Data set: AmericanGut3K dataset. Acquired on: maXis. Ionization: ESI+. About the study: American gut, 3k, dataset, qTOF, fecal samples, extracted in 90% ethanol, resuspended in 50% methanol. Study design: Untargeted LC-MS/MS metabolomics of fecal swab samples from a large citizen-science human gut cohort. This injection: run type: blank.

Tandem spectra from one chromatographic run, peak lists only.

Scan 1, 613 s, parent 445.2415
| m/z | rel. int. |
|---|---|
| 445.241 | 100 |
| 443.332 | 18 |
| 443.302 | 12 |
| 399.231 | 8 |
| 357.992 | 4 |
| 177.014 | 3 |
| 309.134 | 3 |
| 311.173 | 3 |
| 178.085 | 3 |
| 281.037 | 3 |
| 309.167 | 3 |
| 310.928 | 3 |
| 402.962 | 3 |
| 341.186 | 3 |

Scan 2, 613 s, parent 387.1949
| m/z | rel. int. |
|---|---|
| 385.267 | 100 |
| 341.194 | 86 |
| 342.195 | 57 |
| 147.100 | 32 |
| 80.947 | 26 |
| 239.291 | 24 |
| 82.945 | 23 |
| 384.120 | 23 |
| 216.926 | 22 |
| 321.142 | 20 |
| 384.981 | 20 |
| 385.218 | 19 |

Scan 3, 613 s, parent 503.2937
| m/z | rel. int. |
|---|---|
| 501.349 | 100 |
| 162.996 | 26 |
| 463.000 | 25 |
| 226.955 | 20 |
| 438.204 | 20 |
| 457.273 | 20 |
| 458.276 | 20 |
| 367.235 | 19 |
| 345.312 | 18 |
| 375.957 | 18 |
| 330.873 | 17 |
| 383.262 | 16 |
| 434.977 | 16 |
| 500.505 | 16 |

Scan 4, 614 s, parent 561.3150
| m/z | rel. int. |
|---|---|
| 559.380 | 100 |
| 559.512 | 31 |
| 459.299 | 12 |
| 516.322 | 8 |
| 182.128 | 8 |
| 192.024 | 7 |
| 394.892 | 7 |
| 496.981 | 7 |
| 80.944 | 7 |
| 267.151 | 6 |
| 387.095 | 6 |
| 559.006 | 6 |
| 515.315 | 6 |
| 415.216 | 6 |

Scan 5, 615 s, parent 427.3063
| m/z | rel. int. |
|---|---|
| 427.302 | 100 |
| 160.906 | 7 |
| 407.242 | 7 |
| 344.141 | 6 |
| 181.088 | 6 |
| 177.091 | 6 |
| 412.833 | 5 |
| 217.122 | 5 |
| 190.902 | 5 |
| 193.088 | 4 |
| 344.212 | 4 |
| 154.989 | 4 |
| 288.959 | 4 |
| 189.244 | 4 |

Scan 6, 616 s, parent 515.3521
| m/z | rel. int. |
|---|---|
| 515.353 | 100 |
| 513.502 | 12 |
| 319.142 | 7 |
| 128.951 | 6 |
| 140.065 | 6 |
| 451.200 | 6 |
| 347.059 | 5 |
| 312.179 | 5 |
| 487.389 | 5 |
| 343.791 | 5 |
| 444.939 | 5 |
| 226.957 | 5 |
| 475.004 | 5 |
| 171.133 | 4 |

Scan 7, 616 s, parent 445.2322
| m/z | rel. int. |
|---|---|
| 443.326 | 100 |
| 443.293 | 91 |
| 80.027 | 28 |
| 243.943 | 25 |
| 399.361 | 25 |
| 361.017 | 24 |
| 107.964 | 24 |
| 341.186 | 22 |
| 377.185 | 21 |
| 151.108 | 20 |
| 162.012 | 20 |
| 387.195 | 20 |
| 353.215 | 20 |
| 308.947 | 19 |

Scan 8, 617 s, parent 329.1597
| m/z | rel. int. |
|---|---|
| 329.158 | 100 |
| 283.157 | 28 |
| 284.815 | 10 |
| 327.383 | 9 |
| 90.978 | 8 |
| 106.083 | 8 |
| 287.097 | 8 |
| 327.210 | 8 |
| 271.170 | 7 |
| 245.136 | 5 |

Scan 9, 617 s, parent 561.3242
| m/z | rel. int. |
|---|---|
| 561.326 | 100 |
| 559.382 | 64 |
| 559.526 | 13 |
| 226.949 | 12 |
| 515.314 | 6 |
| 457.271 | 5 |
| 90.977 | 5 |
| 559.472 | 4 |
| 490.966 | 4 |
| 82.949 | 4 |
| 173.000 | 3 |
| 80.950 | 3 |
| 310.315 | 3 |
| 378.869 | 3 |

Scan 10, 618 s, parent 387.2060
| m/z | rel. int. |
|---|---|
| 385.255 | 100 |
| 341.190 | 42 |
| 385.299 | 42 |
| 385.157 | 37 |
| 217.120 | 29 |
| 316.962 | 27 |
| 262.923 | 26 |
| 216.918 | 22 |
| 330.159 | 20 |
| 283.153 | 19 |
| 328.157 | 17 |

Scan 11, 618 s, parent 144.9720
| m/z | rel. int. |
|---|---|
| 121.964 | 100 |
| 131.962 | 32 |
| 123.964 | 5 |
| 128.076 | 4 |

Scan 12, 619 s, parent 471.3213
| m/z | rel. int. |
|---|---|
| 471.327 | 100 |
| 408.256 | 7 |
| 469.310 | 5 |
| 432.000 | 5 |
| 90.978 | 5 |
| 413.287 | 5 |
| 469.234 | 4 |
| 140.966 | 4 |
| 245.106 | 4 |
| 410.998 | 4 |
| 428.989 | 4 |
| 368.437 | 4 |
| 336.217 | 3 |
| 433.000 | 3 |

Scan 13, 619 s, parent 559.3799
| m/z | rel. int. |
|---|---|
| 559.377 | 100 |
| 557.367 | 17 |
| 87.045 | 16 |
| 357.800 | 7 |
| 225.057 | 6 |
| 168.884 | 5 |
| 516.329 | 5 |
| 161.928 | 5 |
| 175.141 | 5 |
| 90.976 | 5 |
| 158.965 | 5 |
| 353.155 | 5 |
| 390.200 | 5 |
| 501.347 | 5 |

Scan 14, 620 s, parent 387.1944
| m/z | rel. int. |
|---|---|
| 387.194 | 100 |
| 385.271 | 15 |
| 90.980 | 5 |
| 341.218 | 5 |
| 221.005 | 4 |
| 80.946 | 4 |
| 219.019 | 3 |
| 267.958 | 3 |
| 252.872 | 3 |
| 321.142 | 3 |
| 160.965 | 3 |
| 216.924 | 3 |
| 341.184 | 3 |

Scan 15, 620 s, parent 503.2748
| m/z | rel. int. |
|---|---|
| 457.285 | 100 |
| 501.332 | 81 |
| 501.377 | 80 |
| 174.019 | 57 |
| 198.943 | 54 |
| 500.242 | 44 |
| 500.388 | 39 |
| 435.314 | 37 |
| 125.127 | 36 |
| 335.964 | 36 |
| 354.226 | 36 |
| 465.014 | 36 |
| 226.948 | 34 |
| 409.109 | 33 |

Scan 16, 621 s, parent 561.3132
| m/z | rel. int. |
|---|---|
| 559.382 | 100 |
| 559.523 | 78 |
| 515.314 | 20 |
| 474.573 | 10 |
| 559.301 | 10 |
| 502.333 | 9 |
| 516.325 | 9 |
| 233.177 | 9 |
| 526.374 | 8 |
| 179.085 | 8 |
| 134.998 | 8 |
| 558.825 | 7 |
| 282.269 | 7 |
| 376.985 | 7 |

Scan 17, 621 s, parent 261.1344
| m/z | rel. int. |
|---|---|
| 90.977 | 100 |
| 80.947 | 80 |
| 245.155 | 70 |
| 244.033 | 65 |
| 149.063 | 52 |
| 220.126 | 48 |
| 243.081 | 43 |

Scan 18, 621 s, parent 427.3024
| m/z | rel. int. |
|---|---|
| 427.303 | 100 |
| 90.975 | 7 |
| 314.040 | 6 |
| 145.858 | 6 |
| 198.003 | 5 |
| 358.991 | 5 |
| 386.971 | 4 |
| 132.985 | 4 |
| 177.113 | 4 |
| 393.420 | 4 |
| 194.020 | 4 |
| 425.238 | 4 |
| 226.947 | 3 |
| 158.960 | 3 |

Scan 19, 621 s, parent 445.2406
| m/z | rel. int. |
|---|---|
| 445.243 | 100 |
| 443.297 | 27 |
| 443.328 | 25 |
| 399.232 | 16 |
| 286.992 | 5 |
| 168.069 | 5 |
| 319.145 | 5 |
| 278.182 | 5 |
| 226.954 | 4 |
| 158.968 | 4 |
| 443.220 | 4 |
| 353.220 | 4 |
| 400.228 | 4 |
| 341.193 | 3 |

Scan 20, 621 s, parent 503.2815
| m/z | rel. int. |
|---|---|
| 503.279 | 100 |
| 501.338 | 20 |
| 501.386 | 10 |
| 411.272 | 7 |
| 366.930 | 7 |
| 462.979 | 6 |
| 457.272 | 6 |
| 459.934 | 5 |
| 313.171 | 5 |
| 118.970 | 4 |
| 340.202 | 4 |
| 399.234 | 4 |
| 458.281 | 4 |
| 500.288 | 4 |

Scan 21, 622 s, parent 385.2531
| m/z | rel. int. |
|---|---|
| 385.256 | 100 |
| 383.279 | 44 |
| 341.195 | 30 |
| 162.140 | 19 |
| 80.948 | 18 |
| 140.067 | 17 |
| 103.923 | 16 |
| 216.922 | 16 |
| 204.077 | 13 |
| 338.339 | 13 |
| 295.186 | 12 |
| 315.019 | 12 |
| 368.991 | 12 |
| 367.282 | 11 |

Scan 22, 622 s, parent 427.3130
| m/z | rel. int. |
|---|---|
| 222.979 | 100 |
| 311.298 | 86 |
| 311.089 | 82 |
| 409.915 | 82 |
| 279.159 | 79 |
| 301.022 | 79 |
| 190.903 | 71 |
| 289.172 | 71 |
| 413.374 | 71 |
| 381.255 | 64 |
| 144.977 | 61 |
| 380.308 | 61 |
| 425.284 | 61 |
| 229.811 | 57 |

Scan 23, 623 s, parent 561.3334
| m/z | rel. int. |
|---|---|
| 559.384 | 100 |
| 559.522 | 71 |
| 457.275 | 9 |
| 515.322 | 6 |
| 557.514 | 6 |
| 559.637 | 5 |
| 80.950 | 5 |
| 426.042 | 5 |
| 395.957 | 4 |
| 516.330 | 4 |
| 482.949 | 4 |
| 96.921 | 4 |
| 211.122 | 4 |
| 391.112 | 4 |

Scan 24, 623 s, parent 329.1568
| m/z | rel. int. |
|---|---|
| 329.156 | 100 |
| 158.961 | 11 |
| 327.257 | 10 |
| 90.974 | 9 |
| 80.946 | 9 |
| 327.213 | 9 |
| 271.111 | 7 |
| 310.310 | 7 |
| 327.376 | 7 |
| 283.156 | 5 |
| 185.202 | 5 |

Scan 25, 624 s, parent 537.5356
| m/z | rel. int. |
|---|---|
| 282.281 | 100 |
| 537.538 | 52 |
| 281.296 | 20 |
| 299.298 | 17 |
| 283.279 | 15 |
| 148.121 | 6 |
| 400.992 | 5 |
| 216.920 | 5 |
| 134.099 | 5 |
| 502.006 | 5 |
| 368.998 | 5 |
| 300.341 | 5 |
| 256.262 | 4 |
| 493.948 | 4 |

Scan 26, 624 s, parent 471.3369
| m/z | rel. int. |
|---|---|
| 469.342 | 100 |
| 321.062 | 56 |
| 340.652 | 54 |
| 122.103 | 43 |
| 423.155 | 43 |
| 280.810 | 41 |
| 359.223 | 41 |
| 405.004 | 41 |
| 210.189 | 40 |
| 319.039 | 38 |
| 401.389 | 38 |
| 133.087 | 37 |
| 423.323 | 35 |
| 207.101 | 33 |

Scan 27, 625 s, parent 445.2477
| m/z | rel. int. |
|---|---|
| 399.237 | 100 |
| 443.306 | 83 |
| 341.196 | 46 |
| 140.044 | 28 |
| 437.768 | 28 |
| 176.065 | 27 |
| 281.259 | 26 |
| 275.167 | 24 |
| 309.206 | 24 |
| 379.051 | 23 |
| 90.975 | 22 |
| 379.796 | 21 |
| 184.890 | 20 |
| 400.240 | 20 |

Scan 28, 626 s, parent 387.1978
| m/z | rel. int. |
|---|---|
| 387.198 | 100 |
| 385.255 | 34 |
| 341.199 | 14 |
| 80.944 | 7 |
| 264.910 | 5 |
| 90.973 | 5 |
| 218.957 | 4 |
| 162.986 | 4 |
| 253.072 | 4 |
| 385.305 | 4 |
| 321.208 | 4 |
| 104.989 | 4 |
| 220.017 | 4 |
| 262.060 | 3 |

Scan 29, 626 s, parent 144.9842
| m/z | rel. int. |
|---|---|
| 121.965 | 100 |
| 144.983 | 23 |
| 131.961 | 12 |
| 123.963 | 4 |
| 121.917 | 3 |
| 122.969 | 2 |

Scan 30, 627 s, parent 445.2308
| m/z | rel. int. |
|---|---|
| 399.242 | 100 |
| 443.335 | 93 |
| 443.296 | 75 |
| 223.849 | 47 |
| 374.811 | 33 |
| 161.057 | 31 |
| 308.962 | 30 |
| 332.817 | 29 |
| 236.991 | 25 |
| 353.239 | 25 |
| 216.921 | 23 |
| 443.206 | 23 |
| 170.965 | 22 |
| 176.065 | 20 |

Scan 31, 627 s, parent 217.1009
| m/z | rel. int. |
|---|---|
| 80.949 | 100 |
| 90.976 | 38 |
| 215.101 | 21 |
| 158.948 | 19 |
| 139.090 | 18 |
| 104.989 | 16 |

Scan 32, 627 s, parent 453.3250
| m/z | rel. int. |
|---|---|
| 187.034 | 100 |
| 451.279 | 94 |
| 216.927 | 71 |
| 188.039 | 48 |
| 218.927 | 36 |
| 363.933 | 36 |
| 158.971 | 31 |
| 388.242 | 31 |
| 230.087 | 30 |
| 281.141 | 27 |
| 225.059 | 25 |
| 256.799 | 25 |
| 209.887 | 24 |
| 451.193 | 24 |

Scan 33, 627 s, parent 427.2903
| m/z | rel. int. |
|---|---|
| 90.976 | 100 |
| 162.996 | 69 |
| 425.002 | 53 |
| 164.077 | 51 |
| 186.052 | 47 |
| 298.982 | 35 |
| 358.940 | 35 |
| 157.098 | 34 |
| 190.014 | 31 |
| 304.989 | 29 |
| 357.144 | 28 |

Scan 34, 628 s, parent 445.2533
| m/z | rel. int. |
|---|---|
| 443.299 | 100 |
| 399.233 | 79 |
| 80.947 | 56 |
| 443.332 | 51 |
| 292.104 | 38 |
| 400.237 | 31 |
| 428.948 | 29 |
| 208.885 | 28 |
| 341.189 | 28 |
| 376.940 | 27 |
| 378.104 | 27 |
| 387.185 | 27 |
| 371.221 | 25 |
| 443.139 | 25 |

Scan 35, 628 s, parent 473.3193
| m/z | rel. int. |
|---|---|
| 471.329 | 100 |
| 426.153 | 8 |
| 471.266 | 7 |
| 470.099 | 7 |
| 468.270 | 7 |
| 80.946 | 6 |
| 464.237 | 6 |
| 103.012 | 5 |
| 334.965 | 5 |
| 345.004 | 5 |
| 187.063 | 4 |
| 249.108 | 4 |
| 270.971 | 4 |
| 151.070 | 4 |

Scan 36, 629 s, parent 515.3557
| m/z | rel. int. |
|---|---|
| 515.355 | 100 |
| 291.157 | 8 |
| 513.428 | 7 |
| 509.176 | 7 |
| 381.809 | 6 |
| 90.975 | 6 |
| 278.926 | 6 |
| 322.896 | 6 |
| 446.939 | 6 |
| 512.481 | 6 |
| 218.922 | 5 |
| 346.989 | 5 |
| 182.093 | 5 |
| 304.980 | 5 |

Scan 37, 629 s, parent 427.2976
| m/z | rel. int. |
|---|---|
| 427.299 | 100 |
| 165.074 | 4 |
| 200.979 | 4 |
| 190.891 | 3 |
| 359.190 | 3 |
| 367.241 | 3 |
| 202.165 | 3 |
| 273.238 | 3 |
| 383.312 | 3 |
| 424.730 | 3 |
| 155.061 | 3 |

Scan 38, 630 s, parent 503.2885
| m/z | rel. int. |
|---|---|
| 503.283 | 100 |
| 501.348 | 22 |
| 457.273 | 9 |
| 83.066 | 9 |
| 319.130 | 7 |
| 332.975 | 7 |
| 340.181 | 7 |
| 399.229 | 7 |
| 87.046 | 7 |
| 212.030 | 7 |
| 435.215 | 7 |
| 218.922 | 6 |
| 266.842 | 6 |
| 145.122 | 6 |

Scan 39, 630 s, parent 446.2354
| m/z | rel. int. |
|---|---|
| 313.015 | 100 |
| 443.326 | 95 |
| 399.234 | 67 |
| 443.298 | 66 |
| 177.112 | 61 |
| 387.188 | 56 |
| 172.052 | 54 |
| 400.059 | 54 |
| 233.229 | 52 |
| 381.153 | 51 |
| 377.041 | 44 |
| 106.950 | 43 |
| 429.318 | 43 |
| 90.976 | 39 |

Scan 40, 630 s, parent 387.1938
| m/z | rel. int. |
|---|---|
| 387.198 | 100 |
| 385.255 | 22 |
| 318.998 | 7 |
| 339.214 | 6 |
| 175.094 | 6 |
| 283.168 | 6 |
| 331.078 | 6 |
| 385.300 | 6 |
| 167.808 | 5 |
| 198.086 | 5 |
| 304.970 | 5 |
| 248.986 | 5 |
| 385.213 | 4 |
| 241.104 | 4 |
